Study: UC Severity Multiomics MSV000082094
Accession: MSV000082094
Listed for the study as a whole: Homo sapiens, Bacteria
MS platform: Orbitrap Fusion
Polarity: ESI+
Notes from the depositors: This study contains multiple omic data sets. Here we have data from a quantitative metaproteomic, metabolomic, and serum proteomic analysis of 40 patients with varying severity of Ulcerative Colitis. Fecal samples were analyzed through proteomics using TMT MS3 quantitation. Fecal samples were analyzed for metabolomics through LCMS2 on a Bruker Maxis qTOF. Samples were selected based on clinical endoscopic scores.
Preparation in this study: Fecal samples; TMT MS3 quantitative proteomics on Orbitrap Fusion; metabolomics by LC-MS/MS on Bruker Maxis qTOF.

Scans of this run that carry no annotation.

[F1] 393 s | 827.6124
115.0824:23 152.0834:27 153.0560:22 166.0531:24 197.0818:23 211.2099:33 252.2678:30 253.2695:19 255.1264:27 264.2605:22 278.1423:24 282.2757:999 283.2809:189 299.1035:21 300.2853:506 301.2922:84 302.2923:24 385.1898:25 411.2757:21 446.2614:21 492.3046:32 752.3949:23

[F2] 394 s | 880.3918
171.1171:63 180.0786:82 201.1379:53 209.1497:56 227.1242:51 245.1451:64 282.2771:82 283.2729:62 291.2326:56 301.2846:79 313.2729:67 331.1106:80 363.2502:62 378.2358:133 572.2690:108 580.2866:81 682.3404:58 761.3608:72 820.3710:176 821.3635:52 877.5306:56 880.3887:999

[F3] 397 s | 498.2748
86.0993:109 106.0733:83 107.0865:80 123.0829:75 124.9956:165 177.1286:82 181.0838:79 184.0718:999 185.0750:67 203.0551:71 213.9502:79 253.1384:114 255.1234:104 295.1487:83 313.2664:205 315.1756:75 334.2022:75 433.2419:79 461.2378:398 462.2492:144 479.2521:727 480.2518:319

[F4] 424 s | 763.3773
137.0978:44 141.0520:42 205.1153:30 222.1122:32 252.1236:30 261.0716:34 318.2138:34 321.1484:66 334.2335:32 363.1674:35 365.1257:182 383.1617:31 395.1936:47 421.1758:39 421.2303:999 422.2322:311 423.1977:47 423.2392:62 425.2039:51 433.2322:40 448.2689:31 477.9497:34

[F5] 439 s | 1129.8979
177.1591:15 191.1750:22 205.1930:16 223.1669:28 245.2152:17 249.1877:11 277.2135:20 323.2707:18 341.2809:110 342.2845:36 359.2914:999 360.2932:232 361.3006:33 380.1794:50 699.5668:16 717.5750:13 718.5809:14 735.5842:54 736.5988:22 753.6019:62 754.6076:17 755.5979:17

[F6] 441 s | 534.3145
87.0453:29 111.0828:26 115.0739:29 133.1003:23 135.1076:30 150.1344:24 162.0593:27 165.0918:28 183.1000:26 184.0694:24 193.1550:26 209.1967:27 218.1119:24 237.0912:24 253.0964:25 319.1475:29 343.2710:26 365.1340:24 366.2349:25 516.3016:24 517.3016:49 534.3124:999

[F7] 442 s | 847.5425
191.1396:45 223.1343:32 235.1788:39 239.0923:45 307.1845:53 309.1955:36 323.2779:83 324.2867:33 330.1653:54 334.2696:36 336.2162:538 337.2214:112 341.2833:167 415.1810:47 494.3216:999 495.3330:251 496.3345:58 512.3365:330 513.3325:33 534.3130:57 535.3317:35 599.2681:38

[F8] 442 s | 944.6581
139.0738:13 143.1058:20 239.1161:13 261.2180:16 273.2186:64 274.2240:31 285.1846:15 327.1365:12 341.2791:17 357.2702:14 377.1380:12 415.3158:143 416.2711:15 416.3219:31 418.2953:43 432.2673:19 433.3272:999 434.3307:235 435.3298:31 494.3194:80 512.3320:100 513.3358:24

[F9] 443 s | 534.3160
83.0494:21 85.0671:21 91.0534:17 110.1050:18 111.0448:18 181.0823:24 184.0696:27 192.1426:33 202.1669:21 203.1664:18 205.1262:19 208.0586:20 231.1308:16 237.1084:18 343.2903:16 365.3068:19 473.3235:18 496.3575:16 516.2991:44 519.2798:25 531.3627:25 534.3151:999

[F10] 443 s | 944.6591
161.0957:25 238.0778:25 273.2115:45 274.2173:25 329.1730:30 415.3174:156 416.2782:41 416.3232:36 418.2915:194 419.2961:47 425.2385:30 433.3271:999 434.3316:288 435.2999:24 435.3360:73 436.2963:44 494.3191:163 495.3237:29 512.3309:122 513.3286:46 556.2836:24 573.2898:23

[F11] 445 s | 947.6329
95.0878:31 154.0501:75 181.1224:29 270.1350:25 341.2950:26 343.1856:27 415.3244:52 418.2915:999 419.2959:211 433.3280:167 434.1199:24 436.3087:202 437.3088:45 439.1902:42 462.2898:27 494.3398:38 512.3299:62 513.3528:31 529.2554:29 558.2700:26 647.2936:26 761.4464:25

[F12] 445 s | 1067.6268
193.0849:44 255.2040:40 461.3153:38 494.3303:46 495.2968:45 517.3021:47 519.2336:44 539.2827:55 553.3625:70 554.2752:50 555.2090:52 555.2844:42 556.2997:999 556.9611:39 557.3016:316 558.3149:50 559.3931:44 632.2443:38 1067.6278:104

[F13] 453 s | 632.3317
139.1122:47 149.0563:49 160.1252:42 165.0502:45 172.1201:41 189.1250:41 193.0807:68 196.0667:38 264.0864:49 270.1158:39 280.1263:46 329.1584:44 329.2078:41 402.2317:66 411.1982:41 458.2733:74 596.3064:220 597.3167:58 614.3160:579 615.3260:364 616.3271:71 632.3364:999

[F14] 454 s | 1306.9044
418.2944:833 419.1585:20 419.2953:287 420.2930:17 436.3049:999 437.3065:234 438.3113:44 523.2863:18

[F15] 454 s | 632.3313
98.0692:51 126.1102:55 173.0983:53 175.1487:50 181.0783:103 183.0654:83 200.1211:56 233.1546:68 269.1268:55 277.0948:49 277.1365:63 281.0963:50 285.1315:79 319.0725:53 387.2065:89 406.1671:50 449.3006:52 596.3000:226 597.3206:162 614.3151:802 615.3221:254 632.3302:999

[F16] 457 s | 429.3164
93.0692:96 96.0549:56 97.0268:55 110.1032:73 111.0434:62 121.1057:75 125.0587:63 139.1115:100 141.0922:58 151.0727:161 155.0685:90 157.1016:58 163.0756:85 163.1501:67 165.0173:55 165.0918:369 189.0877:60 207.0902:61 235.0987:72 237.1026:68 325.3290:63 429.3159:999

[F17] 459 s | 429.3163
98.1060:56 109.0640:133 113.0622:140 122.0351:53 123.0731:71 135.0836:69 137.0568:62 137.1323:51 151.0722:85 165.0910:283 165.1268:56 177.0942:78 183.1021:58 201.0900:65 223.0952:57 279.1446:52 293.0948:51 324.3342:58 333.0763:61 357.2292:53 429.3161:999

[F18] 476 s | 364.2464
97.0661:79 108.0461:489 110.0613:85 132.0747:64 136.0387:999 137.0424:122 140.1129:78 149.0639:55 154.0557:82 158.0906:75 193.0794:54 204.0671:55 206.0808:83 235.1375:57 255.1146:56 290.1905:53 320.2575:51 346.2320:69 364.2440:150

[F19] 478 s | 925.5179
137.0517:66 144.9376:62 181.0529:66 203.1136:72 212.0442:75 253.0700:55 337.2735:999 338.2736:293 389.1844:52 441.0364:58 452.1898:51 473.2733:125 516.2968:77 524.2061:51 646.2897:64 922.0181:409 923.0412:109 923.4506:58

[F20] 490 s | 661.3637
97.0608:224 123.0398:129 151.0729:115 163.0689:110 181.0779:110 191.1893:131 197.2260:132 221.1068:110 236.9120:117 253.1713:118 261.1315:111 277.1153:108 287.0693:115 291.1577:110 307.1629:132 339.1439:113 361.2049:151 624.3354:181 642.3500:915 643.3550:543 659.3255:137 661.3693:999

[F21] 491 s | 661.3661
99.0392:84 109.0982:70 136.0644:69 161.1333:77 165.0515:110 165.1011:75 175.0382:77 183.0616:70 192.0732:68 197.0873:95 223.0850:79 323.1158:82 341.1673:81 343.1786:111 391.2815:86 392.2711:68 624.3593:99 625.3593:126 642.3547:999 643.3557:415 658.8488:85 661.3633:745

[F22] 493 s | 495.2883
126.1032:378 127.1102:465 133.0873:418 151.1040:383 165.0863:488 171.1606:378 173.1305:999 179.1046:616 180.0796:424 181.0776:639 185.0807:703 185.1233:616 186.0831:465 197.0778:383 237.1150:424 247.2357:383 251.1305:418 279.0672:407 301.1964:372 328.2435:343 365.1895:459 434.2381:378

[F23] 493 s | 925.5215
123.0393:54 137.0561:63 153.0988:60 161.1307:48 185.0829:50 195.1077:64 198.0755:53 204.1865:49 217.0399:54 237.1039:56 264.2411:54 283.2491:49 337.2727:999 338.2693:184 339.2782:128 362.3075:64 453.2560:58 471.1969:57 485.3279:67 492.3170:49 922.0075:211 923.0097:142

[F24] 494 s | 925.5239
157.0877:58 223.0984:56 237.1219:53 245.2271:54 271.1134:55 309.0155:86 329.1511:53 337.2717:999 338.2744:541 339.2879:117 340.2788:53 349.3256:53 401.0567:57 410.2390:64 430.0102:54 439.1984:67 473.2640:67 497.2855:111 498.8285:53 501.2515:53 922.0143:369 923.0045:135

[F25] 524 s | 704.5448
136.0370:44 164.0844:46 177.0858:44 183.0652:48 184.0690:234 207.1001:48 237.1073:81 281.2518:53 299.2508:143 313.2694:43 314.1549:46 335.2454:49 374.2706:86 385.1924:47 392.2764:999 393.2795:214 397.1819:49 404.1860:43 412.2077:47 436.2411:44 503.4144:45 654.3319:46

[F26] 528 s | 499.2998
121.0643:46 123.0376:58 147.1194:43 149.1288:38 155.0844:37 177.0906:34 179.0678:40 179.1074:38 185.0381:35 193.1247:38 221.1056:36 234.1158:49 250.1044:41 253.1084:38 269.1376:45 281.1284:41 335.2205:138 351.1686:39 371.2250:62 399.2016:36 409.2047:42 499.3039:999

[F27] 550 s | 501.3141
105.0695:59 109.0663:56 109.0999:64 123.0402:127 140.1425:74 151.0750:61 164.0784:60 167.0645:51 177.0913:57 181.0823:118 251.1266:70 255.1255:82 260.0925:62 260.2352:58 295.1093:61 295.1493:53 323.1472:52 349.1784:56 351.1747:76 442.2249:63 487.3884:56 501.3151:999

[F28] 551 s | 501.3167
83.0572:45 121.0627:89 123.0405:90 123.0799:39 163.0698:45 177.0837:76 180.0749:44 181.0852:59 187.0396:40 193.0762:73 194.1622:38 204.1860:38 209.1191:41 237.1095:91 239.1129:54 254.1527:46 271.1168:46 279.1245:49 285.1327:56 300.1691:49 445.3634:77 501.3169:999

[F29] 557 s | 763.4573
123.0397:86 125.0007:71 137.0566:132 167.0608:71 179.0999:97 184.0706:999 185.0765:117 192.1437:71 209.0730:73 209.1036:91 225.2471:71 239.0875:89 253.1337:82 255.1531:73 271.0625:74 271.1121:72 323.1447:100 337.1640:119 350.2783:78 521.3001:71 531.2789:72 763.4492:232

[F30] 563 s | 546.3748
97.0652:67 137.0546:168 157.0890:66 163.1051:71 165.0596:68 183.0650:263 191.0683:66 197.0713:104 269.0814:74 270.2248:82 279.1202:81 325.0856:111 416.3372:66 432.2299:190 434.2471:358 435.2624:91 437.2129:121 489.3249:73 510.0920:101 543.4573:71 544.3586:129 546.3702:999
